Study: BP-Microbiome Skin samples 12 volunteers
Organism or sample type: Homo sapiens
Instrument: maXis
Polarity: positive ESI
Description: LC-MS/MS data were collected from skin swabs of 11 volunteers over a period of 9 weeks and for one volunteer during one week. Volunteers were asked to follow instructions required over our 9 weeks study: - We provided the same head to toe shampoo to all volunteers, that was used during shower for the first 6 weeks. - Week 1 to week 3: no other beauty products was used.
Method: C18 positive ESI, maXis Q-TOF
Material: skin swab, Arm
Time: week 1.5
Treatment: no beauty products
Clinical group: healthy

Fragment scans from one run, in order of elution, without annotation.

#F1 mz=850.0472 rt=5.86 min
808.0021 [100.0] | 808.9813 [69.4] | 428.2733 [66.9] | 515.6210 [65.3] | 424.1772 [64.5] | 245.9339 [57.9] | 752.1281 [53.7] | 356.1182 [52.1] | 369.0449 [51.2] | 786.2880 [51.2] | 357.1506 [49.6] | 693.3566 [49.6] | 256.1546 [48.8] | 566.0890 [48.8] | 611.3740 [48.8] | 564.0050 [47.9] | 87.0423 [44.6] | 133.0870 [42.1]

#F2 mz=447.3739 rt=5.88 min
326.3071 [100.0] | 327.3105 [33.9] | 411.2651 [21.7] | 271.0355 [19.3] | 201.1502 [17.7] | 175.1119 [17.1] | 226.9755 [17.1] | 329.1647 [17.1] | 301.1409 [16.8] | 173.0802 [16.2] | 429.3352 [16.2] | 409.3363 [15.9] | 445.3279 [15.9] | 189.1161 [15.6] | 343.1641 [15.6] | 192.9132 [15.3] | 244.1445 [15.3] | 365.1445 [15.0]

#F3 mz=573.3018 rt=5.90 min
313.2781 [100.0] | 205.0856 [65.3] | 227.9109 [54.8] | 537.3275 [53.2] | 458.7173 [52.4] | 237.1136 [50.8] | 438.2038 [50.8] | 163.1080 [50.0] | 314.2787 [47.6] | 149.1367 [46.8] | 291.2076 [46.8] | 355.2146 [46.8] | 301.1775 [45.2] | 405.2320 [45.2] | 462.3094 [45.2] | 107.0833 [43.6] | 176.0787 [42.7] | 509.3069 [42.7]

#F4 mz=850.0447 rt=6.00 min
808.0043 [100.0] | 850.0555 [59.2] | 244.1758 [55.2] | 261.1873 [49.6] | 399.0572 [48.0] | 725.7794 [47.2] | 106.0736 [45.6] | 293.2030 [45.6] | 229.0410 [44.8] | 297.1856 [44.8] | 676.0403 [42.4] | 696.8897 [41.6] | 288.0011 [40.8] | 413.2837 [40.8] | 726.2882 [40.8] | 847.5142 [40.8] | 111.0445 [40.0] | 275.1554 [40.0]

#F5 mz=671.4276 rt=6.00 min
357.1533 [100.0] | 326.2069 [68.5] | 491.3479 [68.5] | 669.4429 [58.3] | 328.8657 [57.4] | 175.1015 [55.6] | 478.1996 [54.6] | 655.4160 [54.6] | 139.0558 [53.7] | 361.2426 [53.7] | 177.1277 [51.9] | 369.2094 [51.9] | 145.0980 [50.9] | 125.1033 [49.1] | 458.2878 [48.1] | 283.1601 [47.2] | 295.1636 [47.2] | 455.2669 [47.2]

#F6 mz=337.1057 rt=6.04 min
337.1059 [100.0] | 306.8448 [36.5] | 279.0869 [33.7] | 151.0975 [32.6] | 300.2572 [32.6] | 150.0729 [28.1] | 283.2235 [27.0] | 332.3393 [26.4] | 235.1007 [22.5] | 168.0373 [20.2] | 224.9764 [17.4] | 268.0493 [10.1] | 235.2135 [7.9] | 271.0782 [3.4]

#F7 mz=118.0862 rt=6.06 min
118.0875 [100.0] | 105.5214 [10.4]

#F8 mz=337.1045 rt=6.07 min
337.1015 [100.0] | 98.9848 [32.2] | 319.1111 [30.6] | 335.2214 [30.1] | 203.0663 [29.1] | 128.0577 [27.1] | 243.2133 [27.1] | 149.1366 [24.0] | 143.0480 [23.5] | 225.1431 [21.9] | 237.1441 [21.9] | 156.0589 [20.9] | 284.8884 [18.4] | 323.0687 [16.8] | 279.1297 [15.3] | 95.0840 [14.8] | 319.0791 [14.8] | 333.9426 [8.7]

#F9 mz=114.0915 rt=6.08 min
114.0896 [100.0] | 78.9649 [39.3] | 95.0473 [31.5]

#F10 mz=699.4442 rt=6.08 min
699.4498 [100.0] | 511.3101 [74.8] | 357.3160 [73.9] | 529.3760 [65.5] | 353.2450 [60.5] | 477.2782 [59.7] | 135.0806 [56.3] | 346.8827 [56.3] | 233.0780 [54.6] | 144.8442 [53.8] | 329.0098 [49.6] | 289.1762 [48.7] | 557.3022 [48.7] | 494.2604 [47.9] | 357.1502 [47.1] | 485.0446 [46.2] | 600.4715 [45.4] | 605.4271 [45.4]

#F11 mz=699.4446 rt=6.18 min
699.4435 [100.0] | 605.4093 [21.7] | 362.1231 [19.0] | 471.2861 [17.3] | 155.1465 [16.5] | 657.5903 [16.1] | 686.4117 [15.6] | 646.5492 [15.3] | 153.9503 [14.8] | 171.0632 [14.8] | 479.3867 [14.6] | 383.2092 [14.4] | 147.1188 [14.1] | 221.1343 [13.9] | 227.2002 [13.9] | 133.0847 [13.6] | 181.0997 [13.6] | 457.2283 [13.6]

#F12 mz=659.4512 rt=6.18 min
623.4339 [100.0] | 311.2446 [74.6] | 417.2290 [64.9] | 201.1248 [60.5] | 267.1613 [59.7] | 246.1396 [58.8] | 514.3351 [57.9] | 241.1994 [55.3] | 605.4308 [54.4] | 271.1730 [53.5] | 272.0674 [53.5] | 218.1674 [52.6] | 231.1395 [51.8] | 266.1712 [51.8] | 251.1962 [50.9] | 276.1949 [50.9] | 627.3936 [50.0] | 581.1196 [49.1]

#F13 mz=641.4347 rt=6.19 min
137.1329 [100.0] | 204.9803 [43.7] | 321.1458 [39.5] | 270.1950 [38.9] | 561.4158 [37.1] | 437.3386 [35.3] | 153.1300 [34.7] | 335.2301 [34.7] | 242.1698 [34.1] | 372.1677 [33.5] | 606.4291 [33.5] | 231.1214 [32.9] | 456.2893 [32.9] | 81.0686 [32.3] | 317.1965 [32.3] | 236.1442 [31.7] | 395.1349 [31.7] | 442.2623 [31.7]

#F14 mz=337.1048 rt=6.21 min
337.1087 [100.0] | 319.0801 [54.2] | 133.0870 [40.6] | 106.1104 [40.0] | 132.9884 [40.0] | 207.0661 [40.0] | 189.1106 [32.3] | 253.0996 [29.7] | 165.1275 [29.0] | 308.9760 [29.0] | 330.1970 [28.4] | 299.0284 [26.4] | 319.1148 [26.4] | 155.0647 [25.2] | 125.0943 [24.5] | 293.2061 [23.9] | 335.2301 [21.9] | 320.0850 [12.3]

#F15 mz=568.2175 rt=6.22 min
149.0588 [100.0] | 193.0860 [53.4] | 341.1001 [25.2] | 105.0332 [12.7] | 342.1011 [11.4] | 121.1044 [9.4] | 150.0631 [9.0] | 221.0782 [8.2] | 269.1602 [7.7] | 432.3558 [7.6] | 360.1135 [7.1] | 229.1973 [6.9] | 420.2394 [6.6] | 550.2614 [6.5] | 227.1972 [6.4] | 309.1963 [6.3] | 517.3649 [6.2] | 194.0885 [5.9]

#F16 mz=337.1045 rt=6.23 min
337.1036 [100.0] | 283.1833 [68.6] | 203.0240 [41.1] | 319.2834 [39.5] | 335.1574 [35.5] | 289.9305 [34.7] | 160.1183 [33.9] | 320.0745 [33.9] | 295.2078 [30.6] | 334.0883 [30.6] | 212.2039 [29.0] | 252.1518 [29.0] | 292.0160 [28.2] | 191.0209 [24.2] | 278.8875 [16.1] | 209.1281 [11.3] | 290.8520 [8.9]

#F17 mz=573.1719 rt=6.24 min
573.1709 [100.0] | 165.0892 [23.1] | 233.0840 [22.0] | 358.7227 [21.7] | 313.2751 [21.3] | 251.1647 [20.9] | 431.2569 [20.9] | 238.9201 [19.9] | 421.2017 [19.1] | 424.4802 [19.1] | 558.4429 [19.1] | 249.1209 [18.8] | 293.2096 [18.8] | 227.1236 [18.4] | 369.2358 [18.4] | 426.4115 [18.1] | 415.2386 [17.7] | 559.8860 [17.7]

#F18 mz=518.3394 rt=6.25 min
421.3524 [100.0] | 181.1238 [76.9] | 255.1564 [68.6] | 498.4899 [64.5] | 439.3836 [62.8] | 126.0947 [54.5] | 243.2321 [51.2] | 133.0887 [48.8] | 422.4061 [47.9] | 440.3788 [47.9] | 131.0855 [47.1] | 420.3453 [47.1] | 102.0623 [42.1] | 223.2145 [42.1] | 423.3177 [42.1] | 173.1156 [40.5] | 485.3202 [40.5] | 165.0892 [39.7]

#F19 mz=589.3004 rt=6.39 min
589.2963 [100.0] | 247.2099 [43.4] | 205.0886 [38.9] | 291.2896 [35.3] | 271.1666 [33.0] | 165.1302 [32.6] | 406.1893 [32.6] | 232.1291 [31.7] | 586.3987 [30.3] | 111.0675 [29.9] | 245.1864 [27.6] | 220.9926 [27.1] | 227.1674 [27.1] | 89.0552 [26.7] | 221.1433 [26.7] | 87.0461 [26.2] | 528.3931 [25.8] | 585.7104 [25.8]

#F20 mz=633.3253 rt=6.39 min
633.3255 [100.0] | 140.0680 [23.8] | 333.2496 [23.2] | 245.1459 [22.8] | 389.2848 [21.2] | 561.3362 [21.2] | 203.1459 [19.9] | 231.1760 [19.6] | 453.3262 [19.0] | 629.0683 [19.0] | 183.1038 [18.3] | 284.9224 [18.0] | 513.3757 [18.0] | 167.1443 [17.7] | 395.2024 [17.4] | 237.1169 [17.0] | 167.9549 [16.7] | 427.2907 [16.7]

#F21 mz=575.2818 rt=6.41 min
575.2805 [100.0] | 124.0803 [27.2] | 177.1117 [20.3] | 455.3282 [20.0] | 456.3320 [13.5] | 133.0916 [13.2] | 239.0862 [11.6] | 165.0970 [11.3] | 203.1798 [11.3] | 246.0400 [11.3] | 247.2062 [10.8] | 329.1071 [10.8] | 207.1406 [10.6] | 191.1006 [10.2] | 265.1118 [10.1] | 548.6957 [9.9] | 220.9689 [9.7] | 374.7649 [9.7]

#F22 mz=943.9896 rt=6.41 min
943.9888 [100.0] | 371.1714 [41.8] | 275.1949 [37.1] | 514.2452 [31.4] | 652.3655 [30.1] | 169.0800 [29.1] | 541.3628 [28.6] | 739.1380 [27.2] | 213.1085 [25.8] | 245.1334 [25.3] | 361.2273 [25.3] | 413.2633 [25.3] | 743.4193 [25.3] | 229.0800 [24.9] | 257.1610 [24.9] | 630.8994 [24.9] | 941.4983 [24.9] | 677.2707 [24.4]

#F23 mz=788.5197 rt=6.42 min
788.5185 [100.0] | 291.2285 [56.6] | 133.0820 [55.1] | 140.0656 [52.2] | 174.1452 [52.2] | 317.2521 [50.7] | 120.0805 [50.0] | 355.1922 [48.5] | 372.1678 [47.1] | 281.2630 [44.1] | 559.3173 [44.1] | 89.0608 [43.4] | 780.0238 [40.4] | 786.5350 [40.4] | 353.2616 [39.7] | 402.9663 [39.7] | 719.3931 [38.2] | 784.6055 [38.2]

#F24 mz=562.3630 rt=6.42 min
177.1154 [100.0] | 482.4077 [94.1] | 483.4104 [69.5] | 465.3839 [58.4] | 133.0837 [56.5] | 254.1445 [52.6] | 100.1195 [47.4] | 518.9987 [45.5] | 323.2620 [44.8] | 311.2132 [44.2] | 330.7212 [41.6] | 510.1105 [40.9] | 109.1047 [39.0] | 222.1466 [39.0] | 239.1015 [39.0] | 556.9971 [39.0] | 162.1295 [36.4] | 190.1208 [35.7]

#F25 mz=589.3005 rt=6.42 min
589.3013 [100.0] | 512.4130 [74.1] | 425.3245 [22.6] | 547.9089 [19.1] | 448.1096 [17.7] | 568.1247 [17.4] | 140.0680 [16.9] | 186.9272 [16.9] | 257.2471 [16.3] | 239.1538 [16.1] | 324.1669 [15.5] | 149.1294 [15.0] | 273.2230 [15.0] | 571.0710 [15.0] | 179.1441 [14.7] | 495.3923 [14.4] | 500.1470 [14.4] | 516.1403 [14.4]

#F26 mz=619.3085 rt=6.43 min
619.3126 [100.0] | 133.0892 [12.3] | 500.3556 [8.6] | 540.3544 [6.9] | 321.2368 [6.7] | 332.7921 [6.7] | 499.3613 [6.6] | 168.1015 [6.5] | 367.2404 [6.4] | 582.2220 [6.2] | 539.3519 [6.1] | 369.7400 [5.9] | 501.2453 [5.9] | 555.8242 [5.9] | 140.0749 [5.7] | 251.1330 [5.7] | 540.3867 [5.7] | 318.6851 [5.6]

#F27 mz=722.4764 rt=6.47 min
722.4698 [100.0] | 720.4622 [64.8] | 133.0912 [60.9] | 270.8325 [60.9] | 147.0994 [60.0] | 478.1511 [58.1] | 400.2528 [57.2] | 165.0892 [56.2] | 295.2178 [54.3] | 379.0563 [54.3] | 425.2544 [54.3] | 115.0710 [53.3] | 213.1286 [53.3] | 396.7724 [53.3] | 543.3947 [53.3] | 251.1834 [52.4] | 647.4287 [52.4] | 713.9958 [51.4]

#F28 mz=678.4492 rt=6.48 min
600.4692 [100.0] | 223.1376 [65.0] | 149.0951 [59.5] | 557.4141 [52.5] | 678.4448 [45.0] | 175.1223 [42.5] | 601.4883 [42.5] | 611.4176 [40.0] | 676.6544 [38.5] | 189.1214 [36.5] | 226.9574 [33.0] | 669.9691 [33.0] | 245.1829 [32.5] | 353.2836 [31.5] | 609.3254 [30.5] | 671.4364 [30.5] | 163.1104 [30.0] | 613.4052 [30.0]

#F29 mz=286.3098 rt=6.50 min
286.3089 [100.0] | 220.9302 [38.3] | 231.0427 [28.9] | 264.1704 [25.4] | 253.2165 [21.5] | 80.9487 [20.3] | 90.9751 [19.5] | 95.0879 [19.5] | 97.0659 [19.1] | 269.3002 [19.1] | 153.0905 [18.8] | 81.0650 [18.4] | 268.1661 [18.0] | 268.2964 [18.0] | 147.1138 [17.2] | 105.0685 [16.0] | 135.1104 [15.6] | 253.2450 [15.6]

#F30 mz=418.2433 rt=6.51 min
271.0828 [100.0] | 171.1411 [89.5] | 187.0242 [78.3] | 401.2141 [60.8] | 169.0110 [53.9] | 416.3084 [49.7] | 159.0314 [49.0] | 197.0854 [46.9] | 402.2079 [46.1] | 327.1514 [43.4] | 385.2703 [42.7] | 160.0326 [42.0] | 217.0206 [42.0] | 268.9904 [42.0] | 222.1878 [41.3] | 125.0275 [40.6] | 243.0912 [39.9] | 275.0198 [39.9]

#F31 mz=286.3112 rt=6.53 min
286.3074 [100.0] | 158.9104 [24.4] | 85.0781 [23.4] | 253.8654 [18.7] | 95.0859 [18.1] | 221.9064 [17.4] | 251.2337 [16.1] | 115.0837 [15.7] | 249.1113 [13.4] | 226.0627 [9.4] | 246.9854 [4.7]

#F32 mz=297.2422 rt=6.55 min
279.2295 [100.0] | 281.2427 [78.7] | 81.0721 [68.5] | 123.1188 [62.1] | 217.0382 [59.3] | 245.0709 [59.3] | 182.7862 [57.4] | 135.1197 [56.5] | 95.0808 [55.6] | 181.1129 [50.0] | 197.1328 [50.0] | 262.2224 [48.1] | 109.0992 [47.2] | 111.0779 [47.2] | 251.2338 [46.3] | 207.1718 [44.4] | 119.0782 [43.5] | 279.1994 [43.5]

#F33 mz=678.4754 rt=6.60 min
678.4743 [100.0] | 184.0760 [35.3] | 133.0843 [29.6] | 177.1188 [29.6] | 623.4163 [23.1] | 108.0854 [21.7] | 89.0570 [20.2] | 291.2254 [20.2] | 354.2336 [19.7] | 265.1602 [18.8] | 671.9727 [18.8] | 124.0780 [18.5] | 348.3242 [18.5] | 271.7888 [17.9] | 463.2459 [17.9] | 546.3184 [17.4] | 555.3331 [17.4] | 123.1210 [17.1]

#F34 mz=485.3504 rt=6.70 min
133.0862 [100.0] | 485.3526 [82.5] | 476.8424 [72.5] | 384.2435 [50.9] | 177.1132 [43.3] | 311.2623 [43.3] | 317.7138 [43.3] | 166.0870 [42.7] | 321.1781 [42.1] | 258.2597 [38.6] | 259.1638 [38.6] | 335.7474 [38.6] | 380.2808 [38.0] | 291.2353 [37.4] | 169.1976 [36.8] | 477.3301 [36.8] | 199.1254 [36.3] | 160.0152 [35.7]

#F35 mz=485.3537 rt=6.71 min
89.0607 [100.0] | 177.1110 [92.3] | 476.8474 [76.5] | 133.0827 [71.0] | 479.3171 [62.3] | 287.1774 [48.1] | 477.3337 [47.5] | 468.8467 [43.7] | 117.0973 [43.2] | 199.1247 [42.1] | 213.2187 [42.1] | 257.2481 [42.1] | 277.2201 [41.5] | 124.0781 [39.9] | 421.2467 [38.3] | 247.2138 [37.7] | 147.1178 [37.2] | 316.2201 [36.6]

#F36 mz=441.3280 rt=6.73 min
432.8142 [100.0] | 433.8108 [83.3] | 433.3061 [81.3] | 199.1224 [64.6] | 177.1114 [62.5] | 351.1966 [61.1] | 348.7202 [53.2] | 383.1880 [46.8] | 439.2629 [46.3] | 111.1219 [45.3] | 133.0851 [45.3] | 435.2978 [44.3] | 155.1002 [43.4] | 257.2464 [40.9] | 89.0100 [39.4] | 258.1660 [37.9] | 102.0662 [36.9] | 208.1430 [36.0]

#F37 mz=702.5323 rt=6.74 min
702.5300 [100.0] | 177.1124 [33.5] | 221.1305 [28.0] | 287.1512 [24.3] | 311.2996 [24.3] | 175.0934 [21.9] | 230.1522 [21.2] | 125.0943 [20.6] | 147.1163 [19.7] | 87.0441 [19.1] | 700.5090 [19.1] | 127.1101 [18.8] | 289.2131 [18.8] | 518.3100 [18.8] | 239.1628 [18.5] | 257.2278 [18.5] | 371.2247 [17.8] | 687.1512 [17.2]

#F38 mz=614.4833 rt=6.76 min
614.4744 [100.0] | 597.4642 [43.8] | 598.4583 [20.5] | 133.0849 [19.1] | 159.1010 [18.8] | 184.0705 [18.8] | 550.0649 [18.8] | 193.1229 [18.3] | 407.7929 [17.7] | 146.0957 [17.5] | 181.0862 [16.6] | 541.3899 [16.6] | 311.1427 [16.3] | 383.1583 [16.3] | 89.0549 [16.1] | 199.1224 [16.1] | 408.2788 [16.1] | 321.2418 [15.8]

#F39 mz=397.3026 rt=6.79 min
391.2675 [100.0] | 178.1130 [87.3] | 341.2001 [85.9] | 89.0607 [84.5] | 135.1151 [83.1] | 177.1115 [78.9] | 378.3328 [78.9] | 130.0473 [74.7] | 265.1730 [74.7] | 117.0951 [73.2] | 262.8795 [73.2] | 227.1760 [67.6] | 388.7921 [66.2] | 133.0800 [59.1] | 365.1974 [59.1] | 395.3734 [59.1] | 105.0685 [57.8] | 304.1793 [57.8]

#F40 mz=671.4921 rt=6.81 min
671.5012 [100.0] | 133.0851 [93.6] | 257.2520 [61.0] | 493.3455 [58.2] | 255.2330 [57.5] | 635.3972 [56.7] | 177.1158 [51.8] | 668.4583 [48.2] | 435.2747 [47.5] | 655.4681 [46.1] | 89.0588 [44.0] | 650.4319 [43.3] | 669.2903 [43.3] | 467.3195 [42.6] | 251.1709 [41.1] | 131.0660 [40.4] | 239.1505 [40.4] | 231.0700 [39.7]

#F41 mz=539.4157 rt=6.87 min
340.3229 [100.0] | 227.1265 [83.7] | 102.1286 [56.3] | 496.3885 [53.4] | 178.1158 [50.4] | 97.1109 [49.7] | 381.2621 [49.7] | 395.2102 [49.7] | 168.1094 [48.9] | 221.1462 [48.9] | 283.2626 [48.9] | 522.3282 [47.4] | 161.1160 [46.7] | 371.2313 [45.9] | 117.0921 [44.5] | 317.2143 [44.5] | 446.3102 [43.7] | 133.0939 [43.0]

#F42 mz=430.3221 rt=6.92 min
430.3206 [100.0] | 380.2187 [16.6] | 210.1183 [13.3] | 317.1931 [12.7] | 405.7045 [12.1] | 428.3720 [11.8] | 369.1328 [11.4] | 311.2951 [11.2] | 350.6956 [11.0] | 363.0167 [11.0] | 159.1212 [10.8] | 90.1088 [10.6] | 247.2420 [10.6] | 372.2254 [10.6] | 146.1030 [10.4] | 320.9037 [10.4] | 297.2368 [10.0] | 133.0893 [9.8]

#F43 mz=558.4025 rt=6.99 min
558.3973 [100.0] | 458.7839 [76.7] | 550.3904 [76.1] | 89.0582 [67.5] | 221.1433 [62.6] | 549.8910 [55.8] | 177.1118 [54.6] | 124.0869 [53.4] | 437.2681 [47.9] | 290.2251 [46.6] | 550.8887 [46.0] | 344.2662 [44.2] | 112.9696 [42.9] | 155.0999 [42.9] | 135.0967 [42.3] | 189.1079 [41.7] | 361.7413 [41.7] | 556.3779 [40.5]

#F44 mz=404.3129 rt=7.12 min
296.1825 [100.0] | 307.1793 [79.5] | 396.2903 [55.6] | 345.2113 [45.0] | 210.1270 [43.0] | 102.0659 [42.4] | 205.1911 [42.4] | 133.0910 [40.4] | 303.0748 [40.4] | 89.0610 [39.1] | 214.1691 [37.7] | 396.7857 [37.7] | 367.2714 [36.4] | 183.2114 [35.1] | 402.3561 [34.4] | 327.2022 [33.1] | 384.3233 [32.4] | 399.7564 [32.4]

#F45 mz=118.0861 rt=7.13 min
118.0854 [100.0] | 117.9616 [18.0]

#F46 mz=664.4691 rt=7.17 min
664.4705 [100.0] | 177.1146 [8.5] | 662.5042 [6.2] | 562.0623 [5.9] | 133.0918 [5.7] | 296.1996 [5.1] | 158.9660 [5.0] | 583.8217 [4.9] | 309.1339 [4.6] | 137.0960 [4.5] | 175.1490 [4.5] | 257.2347 [4.5] | 109.1014 [4.4] | 306.8905 [4.2] | 151.0732 [4.1] | 113.1282 [4.0] | 412.8557 [4.0] | 181.1375 [3.9]

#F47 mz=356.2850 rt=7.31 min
356.2849 [100.0] | 288.9182 [47.2] | 84.0891 [34.7] | 125.0344 [33.2] | 229.1734 [33.2] | 246.1274 [27.1] | 340.3566 [24.6] | 126.1350 [24.1] | 331.3000 [24.1] | 213.1637 [22.6] | 354.2970 [22.6] | 263.2346 [21.6] | 305.3008 [19.1] | 216.1871 [18.6] | 190.9276 [17.1] | 220.8449 [15.1] | 349.2788 [14.1] | 354.3649 [14.1]

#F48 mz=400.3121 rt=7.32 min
400.3118 [100.0] | 296.2952 [54.1] | 150.0315 [37.0] | 395.9814 [36.5] | 89.0008 [34.8] | 381.3206 [34.3] | 85.1021 [28.2] | 310.3091 [27.1] | 280.0509 [25.4] | 214.0092 [23.8] | 311.2940 [23.8] | 206.8918 [23.2] | 225.1703 [21.5] | 199.1115 [20.4] | 256.1261 [19.9] | 278.9940 [19.9] | 261.0331 [19.3] | 277.8860 [18.2]

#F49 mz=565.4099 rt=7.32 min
565.4077 [100.0] | 133.0871 [70.4] | 191.1172 [50.0] | 177.1106 [47.9] | 556.8959 [47.9] | 540.8636 [47.2] | 194.1440 [45.8] | 257.2951 [45.8] | 311.2625 [45.8] | 187.0959 [43.0] | 311.2990 [43.0] | 327.7599 [43.0] | 533.3813 [43.0] | 557.4029 [43.0] | 387.2049 [42.3] | 169.0852 [40.8] | 136.0481 [40.1] | 431.3275 [40.1]

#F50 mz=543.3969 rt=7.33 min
265.1594 [100.0] | 541.3309 [91.9] | 177.1112 [83.1] | 535.3924 [72.8] | 439.2536 [70.6] | 285.2808 [59.6] | 283.7325 [58.1] | 317.6999 [56.6] | 372.7936 [50.7] | 103.0731 [49.3] | 227.1328 [48.5] | 295.6865 [48.5] | 507.3803 [46.3] | 526.8637 [45.6] | 327.7528 [44.8] | 534.8794 [44.8] | 175.0990 [44.1] | 89.0617 [43.4]

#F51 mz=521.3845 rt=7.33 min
89.0615 [100.0] | 133.0846 [91.7] | 117.0918 [81.0] | 512.8770 [78.7] | 513.3727 [74.1] | 221.1346 [63.4] | 514.3764 [55.1] | 239.1448 [52.8] | 327.1951 [50.9] | 515.3460 [50.0] | 521.3848 [47.7] | 177.1122 [43.1] | 146.0911 [41.2] | 352.2501 [35.2] | 330.7287 [34.7] | 178.1266 [34.3] | 327.7689 [33.3] | 505.3449 [32.4]

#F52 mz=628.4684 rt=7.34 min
193.1261 [100.0] | 146.0984 [92.8] | 243.1433 [81.9] | 183.1416 [80.7] | 344.8791 [77.1] | 107.0855 [74.7] | 155.1813 [73.5] | 275.1621 [72.3] | 312.3156 [72.3] | 357.3163 [72.3] | 365.1298 [71.1] | 89.0599 [69.9] | 502.3016 [68.7] | 581.3504 [67.5] | 187.0715 [66.2] | 410.3026 [66.2] | 522.2196 [66.2] | 461.2719 [65.0]

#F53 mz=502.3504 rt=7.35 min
89.0597 [100.0] | 177.1133 [86.4] | 133.0876 [76.9] | 199.1285 [63.3] | 490.8504 [62.7] | 384.7409 [61.0] | 493.3278 [52.5] | 500.3995 [51.4] | 287.6843 [49.7] | 329.2591 [47.5] | 285.2829 [44.6] | 209.1227 [43.5] | 491.4189 [43.5] | 499.8943 [42.4] | 188.1008 [41.2] | 393.2578 [41.2] | 90.0667 [40.1] | 146.0934 [39.6]

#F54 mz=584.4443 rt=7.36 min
567.4491 [100.0] | 581.3411 [94.9] | 262.9446 [68.0] | 128.0738 [63.9] | 205.1116 [63.9] | 239.2341 [62.9] | 156.9123 [60.8] | 209.1141 [60.8] | 270.9640 [59.8] | 89.0612 [58.8] | 232.9873 [58.8] | 412.3228 [52.6] | 490.1813 [49.5] | 581.4266 [49.5] | 269.6991 [48.5] | 388.2504 [48.5] | 526.3439 [46.4] | 355.3239 [45.4]

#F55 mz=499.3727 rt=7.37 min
490.8591 [100.0] | 133.0863 [83.9] | 392.7479 [66.4] | 221.1393 [59.9] | 351.1803 [54.0] | 499.3791 [53.3] | 385.2324 [52.5] | 317.7107 [49.6] | 242.2570 [48.9] | 353.7518 [48.2] | 111.1222 [47.4] | 355.2903 [46.7] | 464.3258 [46.7] | 154.1258 [45.3] | 491.3504 [45.3] | 107.0876 [44.5] | 482.3346 [44.5] | 243.2016 [42.3]

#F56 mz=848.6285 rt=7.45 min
848.6353 [100.0] | 133.0874 [72.7] | 807.9902 [71.5] | 815.5314 [57.0] | 232.2049 [47.9] | 257.9779 [43.6] | 391.1935 [41.8] | 524.3477 [41.8] | 483.3157 [38.8] | 465.3110 [38.2] | 848.6286 [38.2] | 171.1492 [37.6] | 197.2327 [37.6] | 381.2390 [35.8] | 199.1367 [35.2] | 415.3393 [35.2] | 812.5820 [35.2] | 165.1201 [34.5]

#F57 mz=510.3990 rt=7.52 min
490.3566 [100.0] | 320.8752 [88.6] | 489.2435 [70.8] | 158.9507 [69.8] | 285.2780 [69.8] | 91.0549 [68.7] | 507.4245 [68.7] | 243.1530 [65.6] | 227.9080 [64.6] | 493.3679 [64.6] | 87.0434 [62.5] | 428.3555 [62.5] | 494.3613 [62.5] | 495.3746 [62.5] | 101.0566 [60.4] | 321.2350 [59.3] | 279.1565 [56.3] | 444.2630 [55.2]

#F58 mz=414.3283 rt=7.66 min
414.3272 [100.0] | 282.2742 [31.2] | 311.3009 [29.1] | 267.1225 [27.4] | 252.2782 [25.3] | 201.1250 [24.9] | 306.3088 [22.8] | 141.0957 [21.5] | 151.0755 [20.3] | 174.1295 [20.3] | 343.2416 [20.3] | 147.1164 [19.8] | 373.1388 [17.7] | 123.1145 [17.3] | 399.3510 [16.5] | 412.2657 [15.6] | 313.2612 [14.3] | 397.1610 [13.9]

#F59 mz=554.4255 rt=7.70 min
554.4269 [100.0] | 548.0532 [28.4] | 446.7933 [24.6] | 407.2516 [22.8] | 99.1174 [21.1] | 538.0052 [21.1] | 221.1448 [20.7] | 365.1788 [20.7] | 537.4279 [20.3] | 183.2086 [20.0] | 125.0588 [19.7] | 177.1081 [19.7] | 311.2939 [18.9] | 552.3899 [18.6] | 211.2438 [18.2] | 125.1344 [17.5] | 127.1483 [17.2] | 239.1507 [15.8]

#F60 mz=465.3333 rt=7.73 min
166.0922 [100.0] | 95.0473 [98.9] | 89.0582 [94.3] | 456.3542 [87.5] | 85.1029 [84.1] | 351.2030 [84.1] | 83.0478 [83.0] | 296.2063 [79.5] | 373.2081 [79.5] | 107.0669 [75.0] | 271.2060 [71.6] | 120.8836 [69.3] | 82.9862 [68.2] | 255.2615 [68.2] | 421.2592 [68.2] | 111.1158 [67.0] | 210.1155 [67.0] | 450.3749 [67.0]

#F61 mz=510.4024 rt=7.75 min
493.4149 [100.0] | 133.0873 [47.5] | 87.0451 [31.1] | 454.5294 [31.1] | 177.1150 [28.8] | 227.1675 [25.6] | 134.0982 [25.1] | 284.1915 [24.2] | 498.4905 [24.2] | 125.1301 [23.7] | 89.0552 [23.3] | 494.4148 [22.8] | 466.3152 [22.4] | 205.1656 [21.9] | 155.1764 [21.5] | 301.2676 [21.5] | 340.2834 [21.5] | 387.7803 [21.0]

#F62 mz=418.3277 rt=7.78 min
133.0874 [100.0] | 384.2845 [59.3] | 80.9470 [52.9] | 85.0985 [52.9] | 124.0826 [52.9] | 221.1346 [48.6] | 395.2343 [45.7] | 296.6958 [44.3] | 223.1465 [38.6] | 232.1262 [37.9] | 243.1456 [37.1] | 297.1926 [36.4] | 409.8196 [36.4] | 403.4177 [35.0] | 375.2080 [33.6] | 173.1342 [32.2] | 261.1809 [32.2] | 371.9036 [30.7]

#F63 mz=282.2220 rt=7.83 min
282.2245 [100.0] | 118.0934 [28.2] | 225.1524 [21.6] | 265.1831 [20.7] | 216.1784 [20.2] | 132.9885 [14.1]

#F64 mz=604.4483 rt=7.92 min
604.4467 [100.0] | 562.3543 [25.8] | 183.1738 [23.8] | 531.3817 [22.1] | 173.1551 [21.8] | 177.1621 [20.8] | 412.0239 [20.1] | 115.0776 [19.5] | 473.2913 [19.1] | 567.6799 [17.8] | 411.3704 [17.5] | 602.4376 [16.8] | 338.3535 [16.1] | 568.4224 [16.1] | 592.1465 [16.1] | 598.9336 [16.1] | 157.1015 [15.8] | 447.3192 [15.4]

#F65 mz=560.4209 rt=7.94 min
560.4161 [100.0] | 527.6899 [29.9] | 155.1070 [27.4] | 243.1580 [27.4] | 523.8290 [26.6] | 557.4903 [25.7] | 470.4239 [25.3] | 549.4275 [25.3] | 175.0963 [24.9] | 505.2957 [24.1] | 163.1158 [23.2] | 530.3831 [23.2] | 551.3749 [23.2] | 395.3133 [22.4] | 420.7250 [22.0] | 111.0802 [21.6] | 436.7823 [21.6] | 225.2509 [21.2]

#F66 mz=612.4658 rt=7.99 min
552.7922 [100.0] | 90.0636 [87.3] | 117.0888 [86.1] | 141.1690 [84.8] | 102.0644 [83.5] | 130.1042 [78.5] | 140.0728 [78.5] | 427.3566 [78.5] | 138.1384 [72.2] | 309.2840 [72.2] | 133.0856 [70.9] | 328.2279 [70.9] | 133.1032 [68.4] | 371.2382 [68.4] | 376.2868 [67.1] | 279.1767 [65.8] | 283.2571 [64.6] | 213.1231 [63.3]

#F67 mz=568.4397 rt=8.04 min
485.3822 [100.0] | 552.4581 [76.1] | 141.1642 [59.6] | 533.2160 [59.6] | 356.2084 [57.8] | 81.0311 [56.9] | 177.1168 [56.9] | 265.1604 [55.0] | 285.2748 [54.2] | 552.4168 [52.3] | 565.5690 [50.4] | 359.7516 [49.5] | 133.0837 [48.6] | 551.4519 [48.6] | 327.2094 [47.7] | 336.3378 [47.7] | 553.4980 [47.7] | 565.3705 [46.8]

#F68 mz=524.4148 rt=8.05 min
479.3924 [100.0] | 524.4160 [78.6] | 522.3509 [64.9] | 113.1367 [52.0] | 521.9836 [48.7] | 480.3911 [48.1] | 123.0838 [46.1] | 521.3510 [46.1] | 125.1346 [42.9] | 507.4225 [42.2] | 522.5897 [42.2] | 211.0955 [41.6] | 200.1368 [40.9] | 206.8949 [39.6] | 257.2506 [39.6] | 201.9549 [39.0] | 123.9698 [38.3] | 169.1914 [37.0]

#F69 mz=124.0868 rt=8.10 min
124.0852 [100.0] | 124.0317 [30.8] | 123.0881 [26.9] | 124.4838 [9.6]

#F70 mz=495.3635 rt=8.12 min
495.3612 [100.0] | 115.1095 [23.5] | 217.1175 [22.5] | 331.2166 [20.8] | 184.8835 [20.5] | 133.0857 [20.1] | 281.1597 [19.8] | 476.4185 [18.8] | 191.1759 [18.4] | 383.2755 [18.1] | 174.9909 [16.7] | 132.9907 [16.4] | 91.0530 [15.7] | 480.4059 [15.7] | 183.1710 [14.3] | 89.0664 [14.0] | 249.1493 [13.6] | 439.3741 [13.6]

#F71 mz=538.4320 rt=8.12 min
538.4298 [100.0] | 219.1199 [25.9] | 227.1703 [25.5] | 125.1299 [24.7] | 133.0893 [24.3] | 240.0276 [23.1] | 141.1618 [22.7] | 155.1762 [22.3] | 235.1952 [22.3] | 391.2562 [22.3] | 161.1160 [21.9] | 299.3209 [21.9] | 327.1805 [21.9] | 88.0468 [21.1] | 131.0810 [20.6] | 311.2973 [19.8] | 521.4437 [19.8] | 496.3884 [18.6]

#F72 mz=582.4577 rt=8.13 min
275.1619 [100.0] | 514.7907 [100.0] | 133.0892 [96.7] | 365.0914 [95.0] | 289.1458 [93.4] | 549.4083 [93.4] | 284.8115 [91.8] | 220.1275 [86.8] | 580.4647 [86.8] | 294.2045 [85.2] | 381.8562 [85.2] | 329.2081 [81.9] | 494.3663 [80.3] | 335.2848 [78.7] | 268.9581 [77.0] | 381.2932 [77.0] | 407.3438 [77.0] | 259.1509 [75.4]

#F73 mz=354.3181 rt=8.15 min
158.9627 [100.0] | 133.0642 [55.7] | 193.9032 [50.8] | 285.1809 [48.4] | 158.9910 [45.2] | 331.3183 [45.2] | 270.1986 [44.4] | 184.8863 [40.3] | 313.1382 [40.3] | 156.9894 [38.7] | 294.8940 [38.7] | 149.1004 [37.1] | 349.3123 [37.1] | 354.3209 [37.1] | 149.1296 [34.7] | 160.8185 [34.7] | 216.9217 [34.7] | 352.2127 [32.3]

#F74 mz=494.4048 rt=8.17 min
87.0438 [100.0] | 494.4008 [86.6] | 251.0528 [57.6] | 219.0281 [41.0] | 220.9397 [36.4] | 363.1769 [28.1] | 185.8880 [27.2] | 191.0377 [27.2] | 281.1600 [26.7] | 97.0738 [26.3] | 221.9277 [26.3] | 381.2705 [25.3] | 379.8279 [24.9] | 478.7088 [24.9] | 88.0469 [24.4] | 477.4439 [24.4] | 221.2234 [24.0] | 224.1158 [24.0]
